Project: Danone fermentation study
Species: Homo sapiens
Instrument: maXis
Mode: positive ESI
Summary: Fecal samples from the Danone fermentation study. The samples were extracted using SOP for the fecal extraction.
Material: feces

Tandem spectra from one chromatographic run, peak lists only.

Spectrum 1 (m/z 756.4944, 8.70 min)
81.029;2
87.044;6
117.076;1
200.123;2
226.953;3
229.145;3
233.176;1
256.130;1
291.229;1
316.205;1
337.104;35
338.108;7
339.102;2
387.240;1
399.238;1
441.299;1
704.963;2
733.493;4
733.999;2
734.488;1
734.990;1
747.487;1
752.434;1
754.020;14
754.516;10
754.675;2
754.861;1
756.495;100

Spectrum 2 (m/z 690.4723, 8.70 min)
115.073;2
157.121;3
158.962;2
184.886;3
186.124;2
206.141;2
216.922;2
226.954;5
336.931;2
346.795;2
352.800;3
352.877;2
378.823;2
420.788;1
486.321;3
490.877;1
623.935;2
643.446;2
645.363;1
645.577;2
658.603;2
682.702;2
687.446;3
687.810;2
687.998;4
688.504;5
688.810;2
690.471;100

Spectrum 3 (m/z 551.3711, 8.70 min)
91.979;3
128.953;4
135.101;4
158.965;4
177.048;3
186.908;3
205.083;3
216.919;5
231.053;3
234.179;5
267.180;4
271.164;3
299.352;3
314.210;6
317.015;3
343.210;3
350.804;3
412.999;3
491.508;6
496.062;7
497.076;3
510.878;3
535.509;6
548.281;4
548.385;4
548.464;3
551.375;100

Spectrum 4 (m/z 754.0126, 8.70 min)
87.044;14
184.879;3
203.124;5
222.143;3
226.954;9
241.108;3
284.815;3
299.131;3
329.196;4
333.193;3
337.055;3
337.104;100
338.107;20
515.319;4
591.360;4
618.905;3
655.943;3
687.443;3
704.994;3
733.491;15
733.997;20
734.477;6
734.990;4
747.504;4
750.505;6
751.103;3
751.528;7
754.023;42

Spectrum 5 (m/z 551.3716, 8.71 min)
81.032;5
107.968;3
117.092;5
140.065;3
158.958;3
168.079;3
186.127;5
190.901;3
198.124;3
215.107;3
216.923;4
298.343;9
311.302;3
338.107;3
355.787;3
360.746;3
383.990;3
466.302;3
505.765;3
546.757;3
547.342;3
548.606;5
551.370;100

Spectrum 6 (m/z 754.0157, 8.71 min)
87.044;12
128.068;4
145.082;3
200.955;4
226.940;3
284.813;5
297.213;3
337.105;100
338.106;24
363.902;3
364.259;3
417.248;3
441.298;4
447.900;4
533.326;4
670.388;3
704.979;8
706.439;4
723.068;4
733.489;14
733.991;14
734.490;15
750.528;3
751.518;9
754.016;27

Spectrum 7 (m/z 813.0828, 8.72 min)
99.066;28
115.076;33
117.088;51
175.133;24
186.125;17
226.947;42
233.181;17
252.874;20
389.244;45
429.278;17
438.280;27
467.309;21
467.806;26
496.327;61
503.315;20
737.504;31
747.241;19
763.832;18
764.248;17
795.547;17
796.568;19
803.067;20
805.172;17
809.622;17
810.536;17
813.094;100

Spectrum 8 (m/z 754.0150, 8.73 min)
87.043;16
117.086;4
158.962;5
200.102;4
203.117;3
226.951;5
258.168;4
284.823;3
337.029;8
337.103;100
338.107;18
339.106;4
341.194;3
441.295;6
475.288;5
592.087;3
673.838;3
709.387;3
733.438;4
733.490;18
733.993;11
734.508;6
751.192;4
751.514;7
752.039;4
754.020;63

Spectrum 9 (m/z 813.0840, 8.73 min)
99.080;17
117.091;42
175.129;22
184.870;11
186.118;11
213.110;11
226.949;17
233.175;12
255.156;12
270.971;9
271.153;10
346.788;10
371.239;19
380.247;11
389.249;16
429.284;12
447.286;14
505.343;27
514.384;10
554.369;11
563.359;10
563.397;10
621.428;22
622.425;13
679.470;28
810.611;10
811.533;9
813.089;100

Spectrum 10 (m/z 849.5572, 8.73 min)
90.976;6
132.988;5
135.005;5
158.962;9
226.951;16
244.844;6
268.959;5
302.211;5
337.100;8
338.127;5
362.931;7
365.136;7
379.234;5
429.010;5
647.169;6
762.494;5
805.520;5
814.570;7
815.561;100
816.064;74
816.563;35
817.058;16
822.591;14
822.912;10
823.237;22
823.889;10
846.062;10
846.589;6

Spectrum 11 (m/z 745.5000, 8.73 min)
81.034;28
87.043;100
175.133;26
203.135;25
215.149;20
226.951;41
233.171;24
261.172;26
267.173;31
286.858;23
337.245;17
351.211;24
409.273;17
417.244;20
460.975;18
487.320;17
548.448;16
576.739;17
583.386;17
599.384;17
667.511;18
690.478;17
698.240;18
702.580;17
741.992;27
742.472;39
743.206;58
743.855;27

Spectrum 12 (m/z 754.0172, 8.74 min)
87.043;8
90.977;2
99.079;4
101.098;3
158.968;3
200.120;3
204.134;3
226.954;4
229.143;3
258.156;2
336.721;2
337.105;100
338.110;14
352.803;2
365.140;3
441.298;5
442.303;3
487.316;2
589.356;3
733.494;6
733.982;8
734.500;3
734.990;2
735.587;3
750.941;2
751.531;7
752.502;2
754.015;34

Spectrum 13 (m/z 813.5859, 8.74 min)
81.032;13
99.081;15
108.086;22
157.104;18
157.124;13
175.129;20
184.889;22
213.110;15
215.140;14
226.954;21
233.173;28
267.173;16
313.198;21
331.225;24
389.247;22
409.273;15
505.333;21
563.379;29
621.422;27
661.456;14
679.453;32
737.513;46
738.508;18
788.833;14
795.550;18
810.619;15
812.082;22
813.582;100

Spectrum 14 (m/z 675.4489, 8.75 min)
90.975;6
200.947;7
216.916;5
226.941;7
235.973;5
261.116;6
285.779;5
336.837;6
337.109;19
362.924;10
365.134;31
366.137;5
404.900;7
441.329;5
442.298;5
473.829;6
477.343;5
485.310;5
536.359;7
573.369;11
606.877;5
618.799;5
631.410;7
633.452;6
672.968;11
673.439;5
673.898;6
675.450;100

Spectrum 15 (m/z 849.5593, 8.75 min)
184.889;15
211.142;7
226.952;20
247.831;6
420.901;9
430.922;6
474.941;9
575.182;6
583.900;8
644.757;7
673.750;7
745.159;8
805.717;7
814.557;11
815.040;16
815.560;100
815.640;11
816.060;84
816.563;65
816.914;6
817.069;28
817.577;7
818.113;6
822.578;8
823.625;7
823.789;6
846.563;12
847.377;7

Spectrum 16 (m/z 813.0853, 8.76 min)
87.044;16
101.095;11
115.075;13
117.092;32
157.102;13
157.125;13
175.134;20
186.121;15
226.947;23
273.184;16
371.235;14
380.239;12
389.251;21
441.296;16
447.292;13
496.322;12
505.327;22
561.357;12
612.405;12
621.419;27
622.421;15
641.442;18
679.468;24
680.467;13
737.493;23
764.178;11
795.552;21
813.082;100

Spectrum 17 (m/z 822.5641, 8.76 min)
117.090;4
184.889;6
200.955;4
216.921;6
226.950;11
247.841;3
284.817;4
313.193;3
336.920;3
349.265;3
360.254;3
389.255;3
467.302;4
495.314;4
509.340;3
563.376;3
707.818;3
737.506;3
756.992;4
760.540;3
785.944;4
787.046;3
795.548;5
812.564;3
820.254;3
820.570;11
820.922;18
822.571;100

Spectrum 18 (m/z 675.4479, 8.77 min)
89.059;2
106.965;2
157.129;4
158.966;2
168.004;2
184.887;3
186.125;2
200.906;2
226.950;3
242.848;2
311.192;2
320.865;2
337.106;10
365.137;7
366.136;2
375.264;3
441.304;3
456.849;2
495.920;2
544.865;2
623.429;2
631.397;3
640.416;2
652.438;6
654.430;2
672.970;10
673.466;10
675.448;100

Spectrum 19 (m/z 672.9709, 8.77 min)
99.082;14
117.096;17
184.885;18
200.947;14
206.131;15
226.948;22
268.962;18
280.251;16
337.097;13
339.115;13
365.130;16
379.919;13
404.905;14
436.827;13
486.820;14
515.336;16
574.425;14
646.927;21
652.434;14
652.465;13
653.445;13
654.457;14
669.329;13
669.432;95
669.944;100
670.441;98
670.971;43
672.969;78

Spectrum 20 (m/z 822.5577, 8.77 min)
101.096;19
175.128;18
184.889;19
200.959;20
216.917;19
226.952;67
252.867;19
262.115;18
271.011;17
284.814;19
320.867;18
346.786;31
350.718;29
389.252;17
390.235;23
438.293;36
476.326;18
505.338;18
525.352;26
738.504;19
757.002;19
763.810;18
794.017;24
817.415;21
818.567;22
818.950;21
820.584;97
820.925;100

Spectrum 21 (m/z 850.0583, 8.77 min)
88.050;5
158.965;11
216.924;5
226.951;5
244.848;5
320.865;6
409.768;5
428.164;5
511.267;4
578.978;5
715.996;5
729.845;4
735.182;5
747.493;5
814.546;10
815.069;6
815.563;77
815.982;6
816.055;100
816.300;4
816.557;13
817.081;20
817.569;8
822.903;5
844.067;5
847.090;5
847.229;4
847.365;6

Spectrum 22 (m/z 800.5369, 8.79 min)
87.043;13
115.073;8
117.091;16
175.130;12
184.887;11
186.122;11
215.132;12
226.951;42
244.167;12
252.875;11
273.190;10
302.210;17
320.875;13
362.925;11
387.229;11
430.923;10
446.279;10
447.288;12
488.810;13
505.338;11
553.354;10
563.373;14
737.513;15
795.523;14
796.549;9
796.585;10
798.068;10
800.537;100

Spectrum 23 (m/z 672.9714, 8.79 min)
99.080;32
158.963;23
175.121;13
200.953;31
226.953;28
240.164;13
243.943;16
264.181;20
362.933;14
371.242;25
404.920;20
465.769;14
515.715;13
536.373;14
595.520;13
602.458;14
610.976;13
615.830;13
625.396;13
631.408;18
648.446;14
662.546;14
669.429;82
669.927;100
670.427;79
670.782;18
670.937;43
672.969;45

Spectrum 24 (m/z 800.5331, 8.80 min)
87.042;10
115.074;4
117.089;5
157.120;5
158.964;5
175.128;4
184.886;9
215.144;7
226.952;24
244.167;6
273.191;6
430.915;5
441.297;7
447.293;6
505.331;5
563.706;5
592.805;5
619.402;4
621.418;4
679.466;6
737.493;5
745.844;7
777.525;14
778.035;5
798.047;6
798.527;6
798.567;7
800.539;100

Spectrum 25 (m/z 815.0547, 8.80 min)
101.094;7
115.076;5
117.090;6
157.100;7
157.125;6
158.963;7
175.134;5
200.951;7
215.145;6
226.951;6
331.212;7
337.103;16
389.264;8
447.291;16
503.329;6
505.335;7
525.851;8
561.365;7
563.369;7
603.399;7
621.423;7
662.461;5
737.479;7
795.538;17
796.556;6
812.966;7
813.090;24
815.054;100

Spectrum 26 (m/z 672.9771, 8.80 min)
128.952;11
158.964;13
186.888;11
200.948;12
206.138;18
213.101;12
216.919;10
226.950;32
235.163;13
243.809;11
284.906;10
295.188;11
337.092;21
346.803;11
583.392;10
603.724;11
624.979;10
636.916;10
652.461;16
652.937;18
669.428;68
669.799;13
669.937;100
670.093;10
670.429;63
670.968;12
671.421;12
672.971;46

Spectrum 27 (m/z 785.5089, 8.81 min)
87.042;12
158.966;9
184.884;19
216.924;8
217.079;8
226.952;17
235.161;8
239.084;8
310.836;8
312.814;10
321.863;8
365.136;28
366.141;17
435.765;9
504.668;8
525.021;9
649.138;8
736.590;8
756.510;8
762.510;12
763.505;9
763.826;12
764.204;14
779.536;9
783.027;14
783.080;8
783.528;24
785.520;100

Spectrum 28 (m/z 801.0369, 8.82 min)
90.975;6
99.078;7
135.005;7
157.126;8
158.965;17
184.891;10
186.127;7
226.950;27
252.875;11
313.201;6
331.230;8
362.919;7
365.146;10
430.910;7
447.298;6
531.357;6
563.379;7
679.495;7
745.153;8
745.526;8
777.541;10
778.052;22
797.557;10
798.038;9
798.557;15
799.069;9
799.531;46
801.043;100

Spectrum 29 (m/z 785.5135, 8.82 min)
87.043;8
117.080;3
158.964;4
175.956;3
184.891;7
214.150;5
216.920;6
226.947;11
244.164;3
284.164;3
314.932;3
352.803;6
365.137;12
617.057;4
632.401;5
756.492;9
756.532;5
762.515;8
763.526;10
763.845;8
764.008;4
764.183;8
764.513;6
783.039;8
783.192;9
783.540;23
783.665;4
785.513;100

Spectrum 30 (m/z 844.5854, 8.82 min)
117.090;13
158.966;12
226.951;26
294.939;8
362.930;7
365.137;32
366.137;10
575.389;6
808.506;6
814.572;6
815.045;8
815.565;14
816.563;8
820.551;6
821.805;6
822.241;19
822.573;17
822.913;20
823.240;10
823.578;9
840.903;14
841.236;20
841.578;34
841.914;30
842.098;11
842.252;45
842.597;17
844.583;100

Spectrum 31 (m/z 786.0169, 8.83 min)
87.044;14
158.963;3
226.948;4
229.138;3
310.833;3
313.205;3
337.104;4
362.917;3
365.138;8
366.143;3
531.324;3
627.257;2
733.494;4
756.997;5
762.513;4
763.017;8
763.824;2
764.184;5
764.242;3
778.509;3
782.859;3
783.037;17
783.200;3
783.540;11
783.914;3
784.063;2
784.184;3
786.020;100

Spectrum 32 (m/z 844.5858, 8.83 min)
99.082;3
158.963;3
226.951;9
362.918;3
365.136;11
366.142;3
446.696;3
609.658;3
757.483;3
805.557;3
815.563;5
816.074;5
822.256;5
822.582;3
822.891;8
823.247;4
840.803;4
840.911;10
841.240;10
841.406;5
841.583;9
841.918;11
842.117;11
842.255;12
842.456;3
842.586;6
842.923;5
844.584;100

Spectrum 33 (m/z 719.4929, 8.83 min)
79.068;7
87.044;7
158.971;4
162.998;4
175.031;4
184.897;10
203.127;4
206.142;5
226.955;8
243.942;4
244.844;5
252.873;8
264.975;4
270.955;4
307.953;6
378.956;6
380.819;9
402.734;4
457.776;4
493.307;5
496.341;4
556.762;4
592.541;4
629.631;4
649.706;4
690.707;4
717.513;8
719.496;100

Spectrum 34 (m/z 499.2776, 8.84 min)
90.977;32
107.947;5
107.968;4
129.983;4
158.962;13
173.119;7
182.891;6
184.894;6
185.892;4
190.898;4
192.978;5
226.951;100
228.948;5
294.941;5
318.865;5
368.764;4
390.984;5
430.898;6
443.336;5
452.845;4
457.846;5
458.346;4
475.063;4
496.359;6
496.486;4
496.581;5
497.374;14
499.273;22

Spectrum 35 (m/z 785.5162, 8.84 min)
87.046;4
184.890;1
216.926;2
226.949;1
229.106;1
287.190;1
310.837;1
365.137;2
447.908;1
488.334;1
514.909;1
589.345;1
650.766;1
733.494;1
733.985;1
756.506;1
762.517;4
763.015;6
763.497;1
763.831;2
764.174;2
764.521;4
764.854;1
783.041;14
783.322;1
783.541;13
783.934;1
785.517;100

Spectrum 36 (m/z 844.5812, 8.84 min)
81.031;3
87.042;3
155.112;2
200.945;4
226.952;8
365.138;4
488.312;3
503.315;2
505.334;2
561.367;3
640.956;2
815.578;4
821.061;3
822.241;3
822.560;6
822.918;4
823.242;3
826.336;2
840.902;4
841.485;3
841.573;11
841.826;2
841.918;12
842.097;3
842.254;8
842.495;2
842.605;10
844.590;100

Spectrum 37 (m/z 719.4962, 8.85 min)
87.043;6
103.038;3
129.984;3
158.963;3
175.955;3
206.144;4
226.949;7
243.943;4
252.870;6
262.199;3
307.689;3
314.927;3
320.857;4
350.808;3
417.244;3
422.882;3
447.916;3
548.172;3
553.888;3
582.812;3
582.957;3
703.640;3
716.130;3
716.541;5
717.013;3
717.513;11
717.559;3
719.497;100

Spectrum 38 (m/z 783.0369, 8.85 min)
81.031;20
87.044;49
216.920;12
226.945;21
243.940;10
261.172;17
320.858;17
362.923;13
365.141;24
371.237;12
453.722;17
532.314;11
704.465;12
707.444;11
733.491;17
733.987;21
762.513;70
763.018;71
763.521;17
763.841;25
764.007;12
764.203;18
779.478;11
779.529;24
779.578;16
780.560;18
781.488;13
783.042;100

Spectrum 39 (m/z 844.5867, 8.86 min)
81.030;1
175.129;2
226.952;2
430.923;1
448.303;1
621.428;1
676.874;1
737.497;1
805.528;1
815.580;1
816.055;2
822.247;3
822.569;4
822.911;3
823.245;2
840.600;3
840.894;2
841.116;1
841.232;4
841.590;8
841.913;6
842.017;1
842.104;8
842.260;3
842.521;1
842.603;8
842.923;1
844.583;100

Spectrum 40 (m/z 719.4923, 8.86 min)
90.975;2
108.086;2
140.947;3
157.122;4
184.887;3
188.105;2
193.017;2
246.000;2
255.151;2
306.276;3
320.859;5
326.794;2
326.890;2
346.230;2
430.905;2
448.243;3
518.918;3
563.290;2
582.787;4
646.431;3
652.865;2
654.120;2
684.472;2
698.477;3
714.284;3
717.009;4
717.813;3
719.494;100

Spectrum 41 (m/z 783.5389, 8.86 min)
87.044;67
90.978;11
99.082;14
115.074;11
158.123;13
203.130;16
226.955;13
295.193;12
661.449;9
733.898;10
733.983;11
740.001;10
761.784;12
762.428;11
762.517;68
762.829;10
762.984;23
763.020;35
763.512;24
763.856;14
764.013;14
764.199;14
771.733;9
780.481;14
780.537;10
781.050;10
781.556;15
783.543;100

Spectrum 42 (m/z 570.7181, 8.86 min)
90.972;5
162.997;3
200.859;3
200.953;4
221.135;3
227.961;3
244.162;6
283.278;3
284.817;3
302.824;3
311.317;3
337.938;4
359.055;4
371.235;3
382.320;6
446.266;3
481.790;4
488.763;3
495.818;3
555.182;4
567.158;3
568.411;4
568.583;4
570.717;100

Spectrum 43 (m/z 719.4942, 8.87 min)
87.044;2
90.978;2
99.083;3
138.109;1
157.131;2
158.962;2
184.888;2
206.140;2
215.152;1
226.950;8
235.166;3
252.876;1
267.147;1
380.752;1
389.264;2
420.884;1
424.291;1
467.094;1
467.786;3
531.358;1
582.688;1
582.794;2
697.455;2
715.820;2
716.594;2
717.015;3
717.509;2
719.496;100

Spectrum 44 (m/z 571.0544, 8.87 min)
101.093;3
117.089;2
148.944;3
158.964;2
159.972;3
186.122;8
200.948;4
207.058;2
215.149;3
226.948;3
227.951;3
247.829;3
255.147;2
302.206;3
325.226;4
336.925;2
337.116;3
362.924;2
371.250;2
438.319;4
501.331;3
509.020;4
563.370;2
567.353;4
567.434;2
567.877;3
568.865;2
571.056;100

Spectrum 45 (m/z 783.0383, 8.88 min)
87.044;76
90.976;18
158.957;18
203.125;15
229.145;14
316.710;15
337.101;16
355.257;14
417.241;14
473.276;16
573.365;17
689.438;14
710.486;12
733.488;34
733.994;26
739.505;24
740.007;13
762.513;84
763.021;66
763.517;41
763.823;21
764.195;22
765.572;15
779.526;37
780.020;18
780.516;14
781.520;13
783.040;100

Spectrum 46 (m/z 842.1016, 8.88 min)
81.030;16
90.972;19
117.091;16
158.967;36
184.891;18
186.121;16
226.951;65
331.220;18
362.929;21
429.282;16
446.709;14
505.866;19
535.386;15
563.385;15
566.902;37
587.555;24
702.856;22
711.438;14
777.541;16
822.238;44
822.567;30
822.906;33
823.568;29
833.607;17
834.111;22
839.577;33
840.283;15
842.108;100

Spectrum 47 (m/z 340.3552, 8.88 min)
134.999;8
168.804;6
170.011;5
254.964;12
296.324;5
321.311;6
337.097;6
338.104;46
340.357;100

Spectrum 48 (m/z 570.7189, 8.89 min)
117.093;3
128.142;2
136.113;2
177.016;2
186.121;3
200.952;2
226.922;2
226.951;5
242.111;2
248.163;2
267.179;3
311.330;2
336.932;4
337.102;4
371.246;2
404.914;2
409.771;2
420.893;2
436.116;2
568.364;3
568.568;3
570.720;100

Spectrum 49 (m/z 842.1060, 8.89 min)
81.032;18
115.073;15
117.089;23
158.964;18
175.132;24
176.134;17
215.144;21
216.924;23
226.950;97
227.952;18
362.924;18
389.255;26
430.910;17
447.291;14
563.378;17
679.472;22
737.483;22
787.082;15
795.549;18
822.245;28
822.571;27
822.903;26
823.258;24
827.464;18
834.094;18
840.528;19
842.107;100

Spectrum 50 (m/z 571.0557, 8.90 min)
81.031;3
107.969;2
117.086;1
157.125;2
158.966;2
184.892;2
186.119;3
200.951;2
226.951;5
228.954;2
230.982;2
273.183;3
282.278;1
286.859;1
371.254;1
429.289;1
517.741;1
561.457;1
567.572;1
567.884;1
569.254;1
569.382;1
571.054;100

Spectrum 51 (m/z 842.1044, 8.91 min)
87.044;11
117.090;22
158.968;14
175.128;10
197.115;11
200.951;9
226.953;100
273.185;17
331.212;12
362.927;16
366.139;10
430.913;15
447.307;19
505.337;18
612.418;12
621.426;16
679.458;18
736.501;9
778.058;10
782.059;12
786.030;10
795.563;14
822.217;10
822.573;17
822.913;24
839.933;12
840.603;13
842.107;88
